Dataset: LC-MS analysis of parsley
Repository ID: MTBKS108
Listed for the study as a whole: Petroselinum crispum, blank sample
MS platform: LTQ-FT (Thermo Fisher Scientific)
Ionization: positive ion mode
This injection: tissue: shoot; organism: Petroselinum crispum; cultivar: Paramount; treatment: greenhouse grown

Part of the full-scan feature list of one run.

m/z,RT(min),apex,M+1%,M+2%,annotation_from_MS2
241.2036,46.09,5.9e5,27,-,
726.4307,46.25,4.3e5,45,-,
696.3828,46.31,9.9e5,35,12,
446.1656,46.38,8.3e5,23,-,
993.2875,46.38,2.6e5,47,-,
578.3747,46.44,3.2e6,27,6,
429.1390,46.44,9.6e5,21,4,
561.3482,46.44,4.8e5,22,-,
476.2882,46.49,7.9e6,27,7,
441.2515,46.49,1.2e6,25,5,
1159.3165,46.49,5.8e5,58,20,
497.2181,46.49,2.7e5,29,-,
504.3220,46.49,2.6e5,26,-,
459.2618,46.49,2.3e5,-,-,
548.3280,46.56,5.6e5,26,6,
1189.3271,46.61,1.3e6,60,25,
449.1079,46.61,4.2e5,22,-,
488.1767,46.71,3.3e5,22,-,
667.1501,46.77,1.9e6,33,11,
307.1023,46.77,2.7e5,-,-,
697.1606,46.84,4.2e5,38,-,
740.4096,46.93,5.4e5,41,15,
595.1657,47.00,1.3e7,31,8,
1189.3258,47.00,2.6e6,59,25,
622.4006,47.11,2.3e6,29,7,
605.3746,47.11,2.9e5,28,-,
520.3145,47.23,7.9e6,30,8,
485.2776,47.23,1.3e6,28,6,
438.2332,47.29,5.8e5,21,-,
373.2221,47.29,4.4e5,20,-,
541.2440,47.29,3.2e5,32,15,
592.3536,47.29,3.2e5,32,7,
535.1083,47.29,2.4e5,26,-,
784.4353,47.41,3.0e5,-,-,
651.1551,47.47,7.6e6,33,9,
1301.3059,47.47,3.3e5,70,29,
697.1609,47.67,3.3e5,36,-,
666.4270,47.74,1.0e6,32,7,
900.3774,47.74,2.9e5,-,-,
433.1126,47.87,2.6e6,23,4,
434.2018,47.87,3.5e5,19,-,
564.3406,47.93,8.6e6,31,9,
529.3042,47.93,1.2e6,27,8,
679.2980,47.93,4.7e5,42,-,
585.2702,47.93,3.4e5,28,-,
681.1665,47.99,2.8e5,32,-,
486.2546,47.99,2.4e5,-,-,
1301.3096,48.10,2.1e6,70,40,
651.0328,48.25,2.9e5,-,-,
651.1543,48.29,7.6e7,31,8,
710.4546,48.29,3.3e5,40,-,
490.1927,48.44,4.0e5,23,-,
463.1241,48.50,2.7e5,26,-,
608.3679,48.56,6.9e6,33,10,
573.3308,48.56,8.2e5,34,8,
636.3992,48.56,2.9e5,42,-,
598.2291,48.60,4.6e5,34,7,
548.2345,48.71,2.6e5,26,-,
1331.3185,48.82,7.3e5,65,29,
754.4807,48.82,2.4e5,31,-,
434.2018,48.93,5.1e5,20,-,
417.1756,48.93,2.6e5,18,-,
627.3227,48.98,3.8e5,32,-,
652.3940,49.08,5.1e6,35,12,
617.3566,49.08,6.5e5,33,11,
457.2068,49.08,2.4e5,23,-,
1361.3287,49.18,1.5e6,69,33,
681.1654,49.24,2.8e7,33,10,
446.1658,49.37,1.9e6,22,5,
551.1403,49.37,3.1e5,23,-,
679.2986,49.43,4.2e6,40,-,
429.1392,49.43,1.0e6,20,5,
411.1287,49.43,3.8e5,22,-,
1109.3021,49.43,3.7e5,58,-,
874.2980,49.43,3.4e5,39,-,
393.1180,49.43,2.6e5,-,-,
696.4199,49.55,3.5e6,37,12,
661.3827,49.55,2.8e5,37,-,
651.1555,49.69,2.6e6,34,9,
737.1559,49.83,8.7e6,37,10,
459.2225,49.90,4.8e5,26,-,
665.2084,49.98,9.4e5,33,-,
740.4459,50.06,1.7e6,39,14,
823.2297,50.06,2.5e5,45,-,
466.2646,50.19,5.6e5,25,5,
713.3232,50.26,5.5e5,36,8,
609.1812,50.26,4.1e5,32,-,
730.3497,50.26,2.6e5,38,9,
784.4713,50.46,7.3e5,45,-,
519.1127,50.52,1.3e7,28,6,
1037.2196,50.52,1.1e6,54,18,
767.1661,50.64,7.0e5,35,12,
466.2646,50.80,3.2e5,19,-,
737.1951,51.09,6.8e5,34,10,
1067.2300,51.09,3.1e5,53,19,
549.1238,51.15,7.3e6,28,7,
679.1874,51.21,3.0e5,34,-,
654.2957,51.21,3.0e5,29,-,
677.2822,51.26,4.7e5,41,12,
1097.2405,51.46,6.1e5,53,21,
610.2342,51.61,4.7e5,24,-,
460.1811,51.77,4.5e5,22,-,
857.2140,51.77,2.6e5,45,-,
476.1760,51.87,2.7e5,25,-,
607.1658,52.15,2.2e6,31,8,
466.2645,52.15,1.0e6,24,4,
751.2081,52.22,2.8e6,38,13,
693.1662,52.22,1.0e6,35,-,
442.2643,52.31,2.9e5,21,-,
721.2336,52.47,8.7e5,36,-,
695.1817,52.55,2.9e6,35,9,
416.1911,52.61,2.8e5,20,-,
665.1718,52.68,2.7e5,34,-,
827.2030,52.75,3.3e5,45,12,
797.1922,53.02,6.1e5,40,-,
533.1949,53.02,3.3e5,31,-,
637.1760,53.10,2.6e5,33,-,
466.2644,53.34,3.7e5,22,-,
635.1602,53.69,2.1e6,31,8,
655.1651,54.22,1.1e6,36,9,
807.2335,54.37,2.3e6,40,12,
625.1549,54.86,2.3e6,34,9,
642.1821,54.86,3.9e5,34,8,
685.1761,54.93,2.2e5,35,7,
490.1704,55.05,4.5e5,26,5,
309.0966,55.05,3.5e5,14,-,
1083.4280,55.10,3.2e5,55,20,
655.1660,55.56,4.0e5,39,-,
747.2499,55.63,2.3e5,36,-,
634.2127,55.70,1.2e6,34,9,
453.1391,55.70,7.4e5,24,4,
617.1864,55.75,1.5e6,33,9,
1175.3245,55.75,2.3e5,64,27,
1192.3523,55.75,2.3e5,68,33,
395.0970,55.85,1.4e6,20,4,
559.1445,55.89,3.6e6,30,8,
576.1709,55.89,2.4e6,30,8,
1117.2809,55.89,5.0e5,60,26,
1134.3086,55.89,4.6e5,60,27,
490.1704,56.09,3.8e5,26,6,
1169.4269,56.22,2.5e5,55,24,
634.2127,56.53,5.3e6,34,8,
1250.3942,56.53,1.6e6,68,28,
678.3055,56.53,1.2e6,36,11,
453.1391,56.58,8.2e6,23,4,
617.1864,56.58,7.1e6,33,8,
1233.3672,56.58,2.0e6,67,28,
905.2715,56.58,1.7e6,45,14,
1069.3201,56.58,1.5e6,56,22,
721.1980,56.58,6.3e5,37,19,
435.1285,56.58,3.2e5,-,-,
649.2129,56.58,2.5e5,38,-,
471.1498,56.62,3.3e6,24,5,
1192.3520,56.70,9.3e5,61,25,
1011.2765,56.70,7.1e5,55,-,
1175.3247,56.75,1.3e6,68,26,
847.2299,56.75,1.1e6,41,13,
309.0968,56.75,5.8e5,20,-,
490.1707,56.75,3.5e5,28,6,
1048.3074,56.80,2.5e5,60,18,
413.1078,56.92,2.9e6,22,4,
807.1983,56.96,7.1e5,43,12,
436.1238,56.96,5.2e5,25,-,
541.1340,56.96,2.9e5,26,-,
377.0865,56.96,2.5e5,-,-,
395.0970,57.01,9.3e6,21,4,
559.1446,57.01,7.3e6,31,7,
1117.2804,57.01,4.6e6,58,22,
789.1870,57.01,3.5e6,40,11,
953.2356,57.01,1.5e6,48,16,
1183.2785,57.01,3.2e5,57,26,
576.1710,57.05,4.5e6,31,8,
1134.3088,57.12,2.2e6,61,23,
833.2488,57.43,6.5e5,44,13,
473.1438,57.50,2.9e5,26,-,
305.1017,58.47,5.6e5,16,-,
490.1702,58.47,3.3e5,28,5,
309.0965,58.47,2.6e5,18,-,
492.2411,58.47,2.4e5,28,-,
735.2124,58.62,1.4e6,39,11,
559.1444,58.83,3.3e5,29,6,
634.2120,59.16,2.8e5,35,8,
801.2226,59.21,3.1e5,41,11,C38H41O19+
559.1443,59.86,5.0e5,30,8,
576.1705,59.86,4.4e5,32,6,
926.4668,64.22,5.4e5,54,22,
316.2843,64.30,3.3e5,-,-,
550.2572,70.29,4.0e5,31,8,
228.1955,70.49,4.3e5,14,-,
247.0598,71.71,5.8e5,13,-,
217.0492,71.96,1.9e6,14,1,
694.3992,72.04,8.7e5,38,11,
677.3728,72.04,4.8e5,36,10,
599.4083,72.56,5.0e5,46,10,
404.2062,72.90,8.7e5,25,-,
387.1799,72.90,7.7e5,23,4,
790.3789,72.90,4.0e5,50,15,
811.3080,72.90,2.5e5,53,24,
266.2323,73.09,4.1e5,14,-,
249.2059,73.09,3.4e5,15,-,
504.3158,73.28,8.2e5,26,5,
469.2789,73.28,3.7e5,28,-,
487.2891,73.28,2.8e5,29,-,
325.2369,73.28,2.5e5,19,-,
253.0855,73.54,1.2e7,19,2,
505.1635,73.59,3.0e6,34,6,
724.4314,74.15,2.7e5,46,20,
259.1802,74.39,4.0e5,17,-,
680.4056,74.44,4.4e5,44,17,
636.3799,74.72,6.6e5,41,16,
592.3536,75.06,7.8e5,38,14,
548.3276,75.47,8.2e5,35,12,
317.1016,75.59,5.9e5,19,-,
573.1747,75.73,6.6e5,37,6,
287.0910,75.79,1.3e7,19,2,
504.3013,75.84,8.4e5,31,9,
746.2798,75.84,3.7e5,41,-,
535.1956,75.84,2.2e5,28,-,
460.2751,76.25,8.3e5,29,10,
696.4153,76.31,2.3e5,37,9,
220.1693,76.60,2.9e6,16,1,
439.3311,76.60,8.7e5,31,5,
518.3230,76.60,4.2e5,26,6,
416.2487,76.76,4.9e5,26,9,
1102.8169,77.40,3.8e5,16,-,
1102.5667,77.40,2.7e5,119,-,
1103.3204,77.40,2.2e5,-,-,
273.1958,77.85,2.6e5,18,-,
209.1169,78.17,2.9e6,13,-,
194.0935,78.17,6.6e5,12,-,
250.1434,78.24,1.5e6,17,-,
478.2917,78.30,1.3e6,24,4,
359.2212,78.80,1.5e6,26,4,
341.2108,78.80,6.9e5,23,3,
376.2479,78.80,4.7e5,23,3,
672.4159,79.42,6.2e5,37,9,
655.3895,79.42,4.2e5,37,9,
478.2923,79.64,1.3e6,26,5,
520.3388,80.44,1.2e6,30,5,
234.1850,80.50,1.1e6,17,1,
532.3477,81.06,5.3e5,28,6,
497.3102,81.06,2.2e5,28,5,
520.3390,81.97,2.5e6,29,6,
271.0964,83.01,2.3e5,17,-,
433.2580,83.05,1.6e6,30,5,
450.2847,83.05,9.2e5,29,5,
373.2371,83.24,4.6e6,25,3,
355.2266,83.24,2.3e6,25,3,
390.2636,83.24,1.3e6,25,3,
395.2189,83.24,3.0e5,28,7,
767.4486,83.24,2.9e5,45,-,
745.4662,83.24,2.7e5,50,12,
762.4938,83.24,2.6e5,48,12,
371.2214,83.29,6.7e5,29,-,
826.5219,83.39,3.2e5,47,14,
454.2925,83.49,1.8e6,24,4,
450.2848,83.91,2.3e5,29,-,
343.2264,84.68,1.1e6,25,3,
248.2007,86.35,4.9e5,20,-,
301.1067,86.44,1.6e6,18,2,
496.3394,86.95,2.2e6,25,5,
271.0962,87.40,4.5e6,18,2,
203.0337,87.40,4.3e5,12,-,
541.1850,87.40,2.4e5,33,-,
534.2942,88.45,2.2e5,37,15,
277.1432,89.36,2.8e5,17,-,
352.2481,90.89,4.0e5,22,2,
618.4273,91.63,2.3e5,42,10,
888.5317,91.96,2.6e5,53,17,
645.4007,95.18,2.5e5,42,10,
698.4474,95.25,1.8e6,42,11,
663.4103,95.25,4.6e5,40,9,
710.4473,95.87,5.3e5,43,11,
371.2215,95.91,1.2e6,27,4,
393.2037,95.91,2.8e5,26,3,
738.4314,97.97,7.8e5,48,23,
694.4047,98.32,9.9e5,47,23,
650.3785,98.67,1.1e6,45,19,
606.3522,99.03,1.4e6,42,19,
617.4189,99.18,4.0e5,42,10,
599.4098,99.31,6.6e5,44,11,
562.3264,99.36,2.7e6,39,17,
583.2560,99.36,3.3e5,38,25,
545.2996,99.36,2.7e5,38,18,
567.2822,99.36,2.5e5,41,16,
938.5639,99.39,2.5e5,55,19,
700.4641,99.49,2.9e5,39,9,
633.4152,99.55,3.0e5,43,10,
518.2999,99.69,3.1e6,38,16,
523.2553,99.69,4.9e5,36,16,
539.2292,99.69,4.4e5,37,22,
501.2735,99.69,3.6e5,36,17,
474.2733,100.08,2.2e6,34,14,
479.2289,100.08,4.0e5,34,14,
457.2471,100.08,3.7e5,36,14,
495.2031,100.08,3.0e5,35,23,
794.5060,100.13,6.7e5,49,14,
430.2472,100.21,1.8e6,29,12,
323.1705,100.21,2.9e5,14,-,
435.2026,100.21,2.8e5,29,11,
451.1766,100.21,2.4e5,27,24,
386.2210,100.37,2.7e5,26,-,
972.5793,100.60,3.3e5,61,31,
726.4799,100.66,1.4e6,44,11,
794.5067,100.70,3.2e5,48,14,
615.4053,100.73,1.5e6,46,-,
928.5532,100.76,1.1e6,59,32,
738.4798,100.89,3.6e5,41,13,
884.5258,100.98,2.6e6,57,29,
905.4558,100.98,3.9e5,53,36,
618.4277,101.08,3.7e5,-,-,
619.4341,101.08,2.7e5,30,7,
840.4998,101.17,5.2e6,54,27,
861.4299,101.17,8.4e5,55,34,
823.4733,101.17,2.2e5,52,26,
452.2437,101.21,2.7e5,27,-,
796.4735,101.42,1.1e7,54,26,
817.4039,101.42,1.4e6,54,30,
779.4476,101.42,5.3e5,52,22,
801.4257,101.42,4.4e5,59,28,
752.4472,101.64,1.8e7,50,24,
773.3765,101.64,2.8e6,52,34,
757.4006,101.64,1.1e6,52,24,
735.4215,101.64,9.1e5,48,23,
645.3708,101.64,3.2e5,35,-,
336.3264,101.64,2.9e5,23,-,
393.2791,101.73,2.4e5,30,-,
708.4211,101.88,2.3e7,48,23,
729.3505,101.88,3.4e6,46,29,
713.3762,101.88,1.8e6,46,19,
691.3947,101.88,1.0e6,47,19,
601.3446,101.88,6.5e5,39,15,
722.4369,101.88,5.4e5,44,18,
664.3945,102.08,2.8e7,46,21,
647.3681,102.08,1.1e6,46,18,
557.3181,102.08,9.5e5,38,15,
748.4531,102.08,3.1e5,48,-,
734.4372,102.08,2.5e5,46,-,
685.3245,102.14,4.5e6,43,27,
669.3500,102.14,2.4e6,47,20,
678.4114,102.14,8.2e5,48,-,
692.4279,102.14,3.7e5,-,-,
778.5131,102.23,2.4e5,-,-,
513.2922,102.33,1.5e6,35,10,
634.3845,102.33,1.4e6,40,20,
603.3426,102.33,7.5e5,40,-,
704.4272,102.33,6.8e5,52,22,
648.4010,102.33,5.9e5,-,-,
690.4126,102.33,5.3e5,-,-,
673.3954,102.33,2.7e5,-,-,
620.3678,102.38,3.4e7,44,20,
641.2981,102.38,5.2e6,41,26,
625.3244,102.38,3.6e6,42,19,
708.4225,102.53,2.7e5,-,-,
576.3419,102.59,2.7e7,42,19,
597.2718,102.59,4.5e6,41,26,
581.2977,102.59,4.4e6,40,18,
590.3580,102.59,2.0e6,42,18,
469.2652,102.59,1.9e6,30,8,
660.4006,102.59,1.1e6,47,20,
604.3742,102.59,9.3e5,42,18,
646.3849,102.59,7.9e5,42,-,
643.3852,102.59,4.4e5,46,-,
559.3163,102.59,3.1e5,35,-,
629.3691,102.59,3.0e5,-,-,
487.2761,102.59,2.9e5,28,-,
664.3953,102.79,4.9e5,-,-,
942.5702,102.85,2.4e5,54,36,
532.3153,102.90,2.1e7,39,18,
537.2710,102.90,4.5e6,36,16,
553.2452,102.90,3.6e6,36,24,
546.3313,102.90,2.2e6,39,15,
616.3739,102.90,1.6e6,44,19,
425.2389,102.90,1.3e6,28,8,
560.3470,102.90,1.1e6,39,17,
602.3579,102.90,9.2e5,41,-,
599.3585,102.90,3.4e5,-,-,
443.2489,102.90,2.8e5,28,-,
585.3424,102.90,2.4e5,-,-,
491.3165,103.05,9.5e5,-,-,
513.2981,103.05,3.9e5,-,-,
898.5419,103.05,3.5e5,57,31,
488.2893,103.22,1.3e7,37,15,
493.2449,103.22,2.5e6,37,14,
509.2189,103.22,2.0e6,35,24,
502.3051,103.22,1.5e6,36,15,
572.3474,103.22,1.3e6,40,16,
516.3204,103.22,8.2e5,36,15,
381.2124,103.22,7.2e5,25,7,
558.3316,103.22,6.1e5,36,15,
577.3437,103.26,2.8e5,43,-,
854.5163,103.33,4.5e5,55,28,
616.4100,103.45,3.5e5,-,-,
639.4031,103.45,2.2e5,45,-,
617.4205,103.51,1.7e6,41,11,
444.2628,103.57,3.6e6,31,13,
465.1923,103.57,6.8e5,33,19,
449.2187,103.57,5.3e5,28,12,
810.4891,103.57,4.0e5,57,29,
458.2790,103.57,3.1e5,29,12,
